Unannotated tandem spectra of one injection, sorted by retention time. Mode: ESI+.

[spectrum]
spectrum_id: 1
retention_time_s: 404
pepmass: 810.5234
mz,Abundance
808.477,382
782.507,292
740.449,387
739.438,449
738.485,354
738.434,999
725.448,210
724.425,741
717.730,268
557.329,201
544.354,258
543.342,225
543.294,373
513.325,253
504.296,234
499.238,210
469.866,253
455.306,206
441.263,210
421.223,215
385.071,215
375.256,454
319.172,201
260.123,325
243.969,277
177.109,206
157.097,234
132.093,229

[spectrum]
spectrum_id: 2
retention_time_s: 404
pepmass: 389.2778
mz,Abundance
387.278,257
386.295,610
373.006,292
346.251,292
345.141,264
331.218,243
318.944,326
318.223,340
311.183,243
310.313,298
290.140,388
289.135,361
271.002,319
267.103,305
259.164,250
256.194,278
234.115,278
229.113,312
200.993,298
190.086,298
189.084,250
185.127,285
176.109,257
167.031,319
151.001,250
149.127,264
149.024,999
147.071,312

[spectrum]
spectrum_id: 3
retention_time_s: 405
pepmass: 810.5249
mz,Abundance
808.483,423
799.869,139
783.554,145
739.440,378
738.443,742
725.424,872
724.421,999
713.441,177
641.415,230
627.357,266
623.291,160
581.363,228
580.805,151
543.300,163
508.285,163
504.310,139
500.350,168
455.284,151
453.071,154
405.186,145
363.269,163
317.181,139
294.928,139
257.103,145
226.944,145
178.156,142
159.083,174
156.950,139

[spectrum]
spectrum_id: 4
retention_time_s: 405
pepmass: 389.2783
mz,Abundance
387.303,518
387.249,999
386.299,303
363.785,455
347.196,481
346.240,556
337.003,481
332.231,683
325.325,544
319.214,695
298.199,582
294.945,506
283.034,556
274.211,556
271.300,544
271.159,493
256.175,582
249.119,594
231.211,607
216.175,556
198.875,771
180.116,695
173.102,493
166.081,544
155.111,531
149.032,746
127.034,506

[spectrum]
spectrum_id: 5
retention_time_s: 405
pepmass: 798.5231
mz,Abundance
796.476,531
770.504,297
761.122,303
727.470,548
727.432,411
726.443,999
701.461,331
572.372,377
570.348,400
494.309,360
459.313,308
404.278,314
389.004,291
382.257,320
367.238,314
326.217,303
325.218,457
311.172,348
266.174,286
217.092,320
213.202,291
213.125,280
212.129,491
198.157,291
194.118,663
184.137,343
181.110,286
180.100,497

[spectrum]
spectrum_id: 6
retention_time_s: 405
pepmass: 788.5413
mz,Abundance
675.438,339
578.384,349
563.371,292
562.347,410
560.347,377
496.358,269
482.324,476
447.291,330
419.311,264
383.250,330
375.251,325
368.244,377
351.223,443
350.228,330
348.223,325
325.220,575
311.190,589
280.146,292
251.173,419
237.147,287
236.165,424
212.130,631
198.110,914
194.156,264
194.118,589
184.143,339
180.103,999
152.110,410

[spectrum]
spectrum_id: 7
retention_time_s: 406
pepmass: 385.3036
mz,Abundance
383.308,472
383.269,494
382.304,548
379.179,429
366.316,505
366.280,881
365.293,516
364.286,451
343.217,494
313.200,429
277.211,472
265.155,623
257.160,472
254.027,516
249.114,580
248.960,440
239.082,429
229.129,429
228.136,494
227.128,999
209.123,472
173.052,505
170.108,462
166.089,429
165.093,419
150.901,645
142.079,505
131.091,773

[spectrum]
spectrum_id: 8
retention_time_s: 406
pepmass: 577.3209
mz,Abundance
575.298,297
562.315,309
556.626,176
542.328,218
541.321,821
520.301,161
443.955,170
430.205,209
426.270,215
405.279,230
404.281,406
372.244,224
302.967,173
281.187,173
281.149,394
269.186,357
250.109,642
243.141,164
198.113,227
182.118,157
175.042,236
167.078,179
166.086,999
154.058,173
153.051,230
138.092,309
137.062,236
135.047,200

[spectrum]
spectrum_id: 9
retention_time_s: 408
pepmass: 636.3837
mz,Abundance
617.115,419
597.261,355
590.348,346
578.173,379
575.316,346
561.354,403
529.164,346
512.223,355
458.296,451
455.243,411
453.310,338
430.914,330
370.181,612
369.178,999
347.215,395
333.213,346
297.150,435
295.175,330
291.179,435
280.124,540
273.119,362
264.240,491
226.945,355
211.108,346
200.103,411
159.983,330
147.082,338
134.095,362

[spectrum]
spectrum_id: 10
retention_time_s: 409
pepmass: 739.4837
mz,Abundance
628.558,154
627.384,299
626.382,999
625.201,151
614.361,246
613.360,227
612.359,227
583.388,176
551.293,145
535.350,180
469.281,145
467.210,176
456.232,154
441.186,145
440.194,176
439.211,277
438.189,202
413.276,198
396.226,164
390.272,195
389.267,252
375.262,243
329.183,183
327.227,145
288.149,233
280.267,145
252.122,145
125.082,158

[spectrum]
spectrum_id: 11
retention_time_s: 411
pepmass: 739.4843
mz,Abundance
693.257,72
683.829,82
640.405,114
639.423,159
628.385,272
627.381,460
626.378,999
614.369,74
612.359,231
529.341,85
528.688,80
441.189,82
440.188,149
439.207,104
438.196,189
415.274,85
375.260,131
353.258,125
349.160,74
325.164,82
322.133,72
289.098,88
288.156,127
270.977,79
268.950,83
251.091,82
161.140,79
131.089,80

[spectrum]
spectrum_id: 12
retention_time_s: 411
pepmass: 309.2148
mz,Abundance
307.220,606
307.189,655
307.154,868
289.274,574
279.192,819
271.131,590
270.309,606
267.865,999
265.182,655
260.040,639
250.152,639
247.216,836
247.106,770
178.135,574
177.123,672
166.975,753
165.089,950
164.989,622
149.027,737
135.127,688
121.068,802
98.100,852
95.089,770

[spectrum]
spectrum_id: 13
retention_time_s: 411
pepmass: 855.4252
mz,Abundance
832.017,13
589.315,11
562.207,11
544.351,12
487.262,12
445.147,11
443.190,22
442.191,124
441.266,14
441.195,151
440.192,675
439.197,270
438.195,999
437.325,17
425.170,10
399.393,15
381.874,11
378.205,11
361.120,11
343.046,11
342.936,13
303.965,11
300.917,12
284.916,13
272.991,11
243.138,11
198.009,12
193.091,12

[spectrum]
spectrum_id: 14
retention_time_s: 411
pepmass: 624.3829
mz,Abundance
622.369,631
622.047,377
572.266,394
558.764,394
558.162,377
495.345,359
487.222,412
476.276,359
475.256,438
405.203,447
357.153,386
355.158,999
342.199,403
327.202,359
321.170,447
301.148,447
292.190,429
280.194,351
268.145,456
268.109,359
266.087,421
263.119,359
247.128,473
212.005,403
211.122,482
205.101,517
179.109,359
134.104,473

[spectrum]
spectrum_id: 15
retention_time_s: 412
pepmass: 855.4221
mz,Abundance
853.505,16
846.866,12
691.437,13
638.670,17
546.126,12
487.223,13
477.267,12
444.321,18
443.194,32
442.191,174
442.078,11
441.195,189
440.678,19
440.191,791
439.199,264
438.338,15
438.195,999
423.941,13
397.175,13
391.222,14
390.256,13
389.267,12
337.143,14
292.202,13
264.163,13
235.097,13
226.961,17
191.109,12

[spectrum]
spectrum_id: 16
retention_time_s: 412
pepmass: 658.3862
mz,Abundance
647.802,311
637.474,262
545.310,284
544.299,825
509.885,251
437.250,284
399.128,437
390.267,421
385.100,246
382.030,251
365.208,426
364.222,813
357.406,278
355.213,246
349.172,251
337.169,295
317.150,579
296.852,262
250.148,306
238.107,262
237.112,999
232.139,278
223.140,240
204.105,251
183.123,426
182.901,251
182.119,480
128.828,338

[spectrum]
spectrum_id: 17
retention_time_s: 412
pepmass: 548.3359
mz,Abundance
529.293,412
507.095,376
487.260,440
477.304,403
476.303,999
470.994,385
458.281,605
437.208,422
381.202,394
380.165,623
362.244,422
345.220,449
344.227,660
333.203,412
324.139,971
308.149,925
282.009,486
240.120,531
237.109,394
228.245,476
227.085,376
195.090,632
194.078,899
177.131,431
155.077,486
138.047,440
133.989,541
133.086,376

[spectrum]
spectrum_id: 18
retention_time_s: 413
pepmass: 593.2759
mz,Abundance
591.225,392
590.338,564
586.335,307
550.286,285
541.348,321
509.176,285
501.297,343
495.266,285
475.313,435
423.167,314
421.462,285
415.963,307
400.154,357
394.436,285
386.268,328
352.177,364
317.218,314
310.237,400
309.199,999
307.231,293
297.198,293
287.201,300
285.208,314
255.111,335
226.952,314
195.098,285
183.101,364
166.095,414

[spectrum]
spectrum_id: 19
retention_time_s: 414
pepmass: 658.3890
mz,Abundance
655.363,231
655.322,268
643.409,175
474.771,198
390.260,216
389.261,186
364.249,201
364.214,220
346.093,175
335.151,235
320.885,179
318.171,183
317.152,347
306.119,179
295.172,552
250.135,183
245.280,227
240.176,216
239.138,186
237.108,999
229.916,198
223.149,209
204.102,179
195.120,198
184.119,171
182.119,861
168.071,194
154.120,324

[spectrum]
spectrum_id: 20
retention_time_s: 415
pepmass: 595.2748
mz,Abundance
593.357,47
593.253,999
592.348,55
525.292,56
475.304,46
463.293,60
457.147,74
431.060,42
410.309,43
353.179,43
341.250,44
336.205,43
316.144,44
315.292,43
301.190,55
295.270,43
288.919,56
271.127,42
265.963,42
251.160,43
248.117,53
241.154,54
239.150,59
236.120,42
229.168,54
175.111,42
173.137,44
149.110,66

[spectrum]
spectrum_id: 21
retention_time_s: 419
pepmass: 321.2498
mz,Abundance
319.224,999
319.132,328
305.260,239
305.234,169
279.246,235
278.249,216
275.201,230
264.234,244
262.133,188
252.099,216
242.252,188
241.024,188
231.142,178
227.161,211
206.949,169
191.117,239
188.136,216
186.122,192
184.981,178
171.101,197
163.070,216
160.149,202
160.115,192
150.098,267
149.127,206
149.067,277
127.075,197
121.107,220

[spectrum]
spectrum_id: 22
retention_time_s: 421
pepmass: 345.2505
mz,Abundance
343.226,999
343.162,550
343.061,389
329.162,389
315.293,889
315.189,389
305.229,398
305.142,516
303.709,364
301.200,500
299.253,373
289.190,347
259.130,474
235.067,356
212.129,449
209.130,423
166.983,381
160.127,339
153.162,381
153.062,339
149.132,381
147.120,440
139.152,618
125.137,491
125.067,593
112.121,373
111.113,694
105.069,381

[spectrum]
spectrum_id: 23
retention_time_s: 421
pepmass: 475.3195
mz,Abundance
473.343,98
472.325,77
400.253,77
349.241,102
348.224,290
347.223,999
316.202,119
315.198,224
301.190,77
298.211,83
264.166,82
255.134,76
249.126,90
227.179,82
221.113,146
193.125,119
174.075,86
173.097,138
171.115,98
167.078,86
161.108,76
155.071,86
153.064,76
147.116,99
146.101,82
145.103,74
107.085,74
99.082,93

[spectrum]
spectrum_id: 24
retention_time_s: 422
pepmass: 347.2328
mz,Abundance
345.241,999
345.183,59
329.227,59
315.290,79
315.190,64
310.202,62
307.269,59
284.174,91
275.079,76
271.317,72
261.064,60
255.167,67
246.853,66
239.098,100
233.249,57
227.116,63
219.146,60
207.203,76
195.120,67
193.115,67
181.092,78
177.118,59
173.097,60
155.183,59
147.114,73
139.150,73
122.018,57
119.084,70

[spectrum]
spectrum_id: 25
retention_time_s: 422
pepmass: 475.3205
mz,Abundance
473.339,105
417.212,78
348.226,220
347.222,999
317.199,75
316.200,187
315.194,455
287.194,76
282.286,78
277.148,66
255.178,89
229.150,82
227.203,71
227.170,73
221.124,73
193.121,93
188.117,67
169.086,86
161.132,104
159.084,78
156.093,67
150.098,73
147.118,176
130.073,69
126.925,67
126.104,71
125.099,76
108.081,65

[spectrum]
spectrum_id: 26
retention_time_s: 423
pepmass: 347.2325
mz,Abundance
345.337,63
345.241,999
345.079,47
336.180,59
335.181,51
333.232,66
331.295,85
315.198,68
309.239,54
307.908,82
307.148,43
305.194,62
287.197,54
285.151,79
284.278,54
283.705,69
260.114,109
249.197,71
247.125,57
227.137,53
223.093,75
182.064,44
169.976,62
146.087,65
144.099,51
139.082,63
87.945,69

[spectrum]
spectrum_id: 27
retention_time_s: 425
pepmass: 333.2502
mz,Abundance
331.224,999
322.897,247
320.147,241
319.293,224
315.225,253
314.135,207
313.265,236
313.205,230
311.991,218
309.175,207
300.268,212
296.944,207
295.168,264
293.223,218
292.219,356
291.161,258
289.196,218
287.224,276
283.159,356
282.326,201
266.912,212
258.857,253
239.239,247
210.253,270
207.103,207
189.091,316
173.789,270
134.104,258

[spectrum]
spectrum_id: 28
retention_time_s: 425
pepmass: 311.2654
mz,Abundance
309.243,957
291.260,316
291.158,281
281.212,464
280.897,352
279.235,999
265.211,401
262.229,281
261.221,331
260.923,324
246.937,281
238.225,302
207.097,281
188.152,422
183.071,725
181.131,302
178.175,302
167.110,359
165.158,366
160.119,309
132.093,309
129.056,373
121.099,331
119.082,373
109.103,556
95.083,422
93.066,302
45.949,309

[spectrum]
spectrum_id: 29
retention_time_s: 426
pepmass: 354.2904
mz,Abundance
352.259,369
352.222,204
338.105,191
328.287,377
327.749,240
327.283,218
327.209,213
326.285,226
313.219,280
311.256,226
279.242,195
278.186,258
234.218,222
228.145,218
214.127,209
204.071,302
203.185,209
202.120,209
200.137,187
195.145,209
195.100,200
186.087,191
174.974,195
149.088,306
128.964,222
108.079,187
105.070,999
103.056,417

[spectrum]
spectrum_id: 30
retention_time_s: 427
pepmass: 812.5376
mz,Abundance
757.471,243
741.463,255
740.449,325
726.440,251
695.428,251
630.468,206
625.384,201
567.529,222
543.310,181
530.257,230
527.548,181
524.828,239
509.160,197
502.333,222
439.268,197
436.262,210
410.234,197
407.275,206
403.226,197
394.271,999
391.256,239
385.692,193
376.229,201
351.248,181
335.042,251
281.280,193
269.139,181
133.083,210

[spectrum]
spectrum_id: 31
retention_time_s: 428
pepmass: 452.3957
mz,Abundance
436.312,12
413.267,13
345.232,69
328.757,26
328.221,11
327.220,80
310.752,20
310.246,36
309.746,20
309.252,96
308.748,389
308.313,13
308.247,999
289.202,14
271.194,23
253.186,15
219.140,19
210.136,25
201.131,44
191.127,50
183.129,13
182.124,47
182.070,18
173.168,12
173.120,119
172.112,18
164.114,91
131.001,22

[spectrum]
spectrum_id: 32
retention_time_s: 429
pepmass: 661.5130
mz,Abundance
659.499,46
615.487,59
518.904,48
515.272,44
391.237,147
377.323,53
377.222,72
376.324,127
376.222,144
375.219,46
374.761,53
374.227,270
373.226,999
372.273,51
371.261,103
370.268,192
369.257,73
347.228,52
346.237,44
345.230,336
328.223,99
327.219,295
311.255,113
290.272,61
289.202,55
272.199,45
254.184,46
253.184,95

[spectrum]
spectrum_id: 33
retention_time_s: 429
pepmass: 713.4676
mz,Abundance
639.361,196
618.388,206
616.369,182
615.376,466
614.379,999
603.348,263
587.380,243
586.339,314
547.901,182
429.211,196
427.237,243
424.242,243
423.236,263
417.272,280
415.182,189
409.265,189
394.271,992
377.232,226
361.274,213
337.174,219
330.089,206
325.203,280
320.169,192
319.166,213
290.173,263
288.915,182
279.265,186
219.048,189

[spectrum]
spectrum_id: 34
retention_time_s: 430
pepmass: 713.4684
mz,Abundance
711.427,221
711.197,193
624.336,179
616.368,207
615.384,277
614.378,999
603.315,266
586.345,333
517.323,193
428.324,182
424.760,186
424.246,270
423.249,449
422.757,189
417.284,186
417.217,182
391.273,238
361.266,554
360.239,179
345.242,210
319.162,242
290.175,358
276.123,200
251.192,193
250.122,207
209.190,175
201.129,238
164.063,210

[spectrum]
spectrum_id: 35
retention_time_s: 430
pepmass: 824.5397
mz,Abundance
796.533,472
767.896,374
739.441,956
738.436,999
728.496,300
711.499,288
596.357,380
586.358,288
538.943,564
538.435,631
538.258,356
534.343,282
532.340,276
508.775,349
395.285,294
394.279,815
393.215,325
390.250,491
387.159,349
380.258,294
347.145,294
331.228,288
309.267,343
308.243,491
269.146,294
229.123,294
223.104,386
175.071,282

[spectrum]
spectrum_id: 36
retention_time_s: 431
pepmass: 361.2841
mz,Abundance
361.273,999
360.288,150

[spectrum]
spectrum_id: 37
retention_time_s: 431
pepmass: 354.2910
mz,Abundance
352.252,138
352.163,160
315.152,138
314.273,154
312.259,327
311.256,735
250.203,144
248.240,151
233.198,160
229.150,148
215.189,138
214.116,141
191.180,179
186.125,251
186.093,173
165.160,151
151.077,201
149.133,141
149.062,141
142.153,160
135.120,226
131.069,298
128.059,144
109.102,157
106.076,185
105.069,999
95.089,179
95.034,201

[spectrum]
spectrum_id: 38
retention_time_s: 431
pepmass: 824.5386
mz,Abundance
742.410,447
739.455,885
738.439,666
693.326,428
641.384,447
557.327,999
539.295,457
536.922,590
536.437,866
524.922,466
468.261,428
443.352,428
394.281,514
392.202,552
385.720,495
380.801,457
366.988,447
358.279,552
329.119,428
327.228,438
321.177,542
315.169,457
310.227,447
308.757,561
308.242,457
247.066,628
243.151,571
238.969,457

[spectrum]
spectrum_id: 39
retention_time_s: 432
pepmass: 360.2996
mz,Abundance
340.277,951
190.122,999

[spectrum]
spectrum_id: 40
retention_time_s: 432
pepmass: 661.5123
mz,Abundance
659.487,30
625.475,26
624.470,26
616.494,27
615.481,59
517.343,23
516.346,42
392.236,25
391.237,62
375.240,32
374.231,209
373.227,999
373.158,32
372.229,40
371.233,43
346.236,75
345.233,251
332.234,25
329.241,58
328.220,84
327.221,231
307.234,25
289.207,42
271.196,88
269.180,33
253.183,72
251.166,41
212.121,23

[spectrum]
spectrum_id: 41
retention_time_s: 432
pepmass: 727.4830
mz,Abundance
628.389,97
627.404,82
616.380,87
615.384,258
614.379,999
517.323,92
444.397,123
442.289,174
442.206,126
441.300,190
441.212,188
439.316,103
403.291,162
396.205,247
395.208,347
394.275,117
390.269,212
389.267,134
360.279,250
345.222,134
344.843,85
327.228,130
315.141,109
311.254,128
308.746,133
308.246,155
300.253,172
271.055,82

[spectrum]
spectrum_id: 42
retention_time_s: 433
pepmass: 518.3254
mz,Abundance
512.326,354
499.298,304
474.138,272
468.110,285
451.284,272
414.336,285
377.211,266
376.213,481
369.274,348
364.176,563
335.158,278
334.162,266
312.146,285
294.935,304
280.153,866
278.138,266
263.122,285
255.129,291
252.180,272
240.160,468
237.112,999
233.088,430
228.224,285
226.954,297
197.081,272
176.069,651
158.966,329
109.066,278

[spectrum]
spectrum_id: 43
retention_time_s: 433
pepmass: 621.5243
mz,Abundance
602.492,89
601.495,371
589.377,95
478.387,157
477.893,143
476.911,129
475.364,106
390.251,115
353.763,108
337.281,143
334.259,188
333.760,350
333.256,999
332.763,348
327.224,135
323.755,254
320.292,89
313.251,108
311.254,149
308.244,203
294.177,94
209.048,89
189.121,463
164.114,95
152.094,86
145.074,86
137.024,86
135.026,117

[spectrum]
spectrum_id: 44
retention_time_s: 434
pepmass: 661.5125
mz,Abundance
615.478,109
517.906,101
419.254,96
402.037,103
391.237,191
377.223,142
376.216,140
375.306,118
375.195,169
374.229,337
373.226,999
372.776,116
372.242,186
371.220,145
371.173,171
360.291,309
346.234,94
345.232,373
329.232,142
328.219,226
327.221,484
311.254,156
304.912,105
289.201,114
271.194,558
225.117,92
222.095,99
203.108,114

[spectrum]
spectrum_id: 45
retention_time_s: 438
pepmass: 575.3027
mz,Abundance
573.338,482
566.224,335
560.760,342
540.302,433
539.314,769
512.327,307
480.251,412
473.329,349
463.264,573
461.255,559
438.258,685
437.268,566
436.258,923
433.294,391
395.159,328
344.256,307
325.172,314
319.219,314
311.257,999
294.212,370
287.305,349
234.137,314
226.960,328
204.091,342
177.096,363
175.035,307
174.025,426
166.083,587

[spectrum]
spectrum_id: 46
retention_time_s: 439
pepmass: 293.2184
mz,Abundance
277.271,265
276.285,240
275.264,240
274.215,230
273.220,326
272.078,265
263.155,316
255.251,530
254.252,510
249.231,214
242.097,260
239.800,184
234.122,250
226.946,454
225.157,189
213.238,265
208.072,184
191.131,270
167.145,301
166.100,275
160.134,999
149.026,250
143.085,240
142.122,184
140.920,250
140.108,214
128.032,189
124.119,189

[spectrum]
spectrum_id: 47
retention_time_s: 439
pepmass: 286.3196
mz,Abundance
284.323,761
284.295,975
276.186,654
269.228,535
269.189,476
268.289,416
245.929,511
245.187,523
243.989,678
240.006,559
239.200,440
228.092,571
220.942,654
218.120,476
207.169,440
189.166,999
183.176,511
176.078,511
175.006,547
161.141,618
151.107,951
141.959,488
112.114,416
109.104,618
95.083,476
93.072,583

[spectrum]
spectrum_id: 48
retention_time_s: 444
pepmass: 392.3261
mz,Abundance
390.268,383
376.286,318
375.317,328
375.139,234
374.303,999
359.247,249
353.273,293
351.249,234
325.272,407
313.198,229
276.202,343
262.176,333
253.182,238
251.198,234
250.179,313
236.163,403
222.178,616
221.178,761
220.187,273
220.161,388
191.125,249
167.033,278
165.135,224
150.086,224
138.056,229
137.076,224
96.010,249
86.998,303

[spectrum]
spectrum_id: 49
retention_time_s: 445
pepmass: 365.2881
mz,Abundance
363.320,999
363.243,719
363.198,631
363.162,894
350.277,701
350.247,736
349.131,736
346.315,789
332.274,771
329.227,824
316.205,666
305.198,631
297.181,964
281.121,771
280.195,649
280.154,982
280.116,876
276.240,824
273.192,736
267.709,912
266.181,824
241.061,701
226.955,876
215.043,789
212.979,947
162.015,719
141.043,806
111.078,666

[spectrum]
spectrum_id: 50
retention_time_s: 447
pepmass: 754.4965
mz,Abundance
751.438,56
696.455,188
695.454,372
694.449,999
660.420,42
656.428,44
629.427,57
569.406,119
486.173,44
483.226,94
478.376,74
451.367,131
450.366,214
442.286,58
439.312,41
420.293,42
419.222,44
418.293,47
413.213,109
398.211,44
384.319,42
373.213,55
366.283,56
330.181,178
303.251,49
213.098,48
197.128,65
195.109,51

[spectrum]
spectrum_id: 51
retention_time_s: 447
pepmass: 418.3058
mz,Abundance
416.782,415
416.233,383
401.332,328
398.817,336
385.177,343
372.189,360
371.225,391
351.283,328
348.202,328
347.189,336
343.186,376
337.267,559
334.271,336
290.056,495
285.151,319
275.825,319
222.120,487
217.034,463
197.056,376
178.082,352
176.118,352
172.122,383
171.062,319
166.090,999
160.127,367
150.970,495
131.014,343
122.092,383

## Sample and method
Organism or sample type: Cyanobacteria
Mass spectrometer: maXis
Preparation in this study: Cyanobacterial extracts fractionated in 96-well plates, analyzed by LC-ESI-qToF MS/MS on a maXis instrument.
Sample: method: LC-ESI-qToF MS/MS, maXis
Project: Cyanobacteria
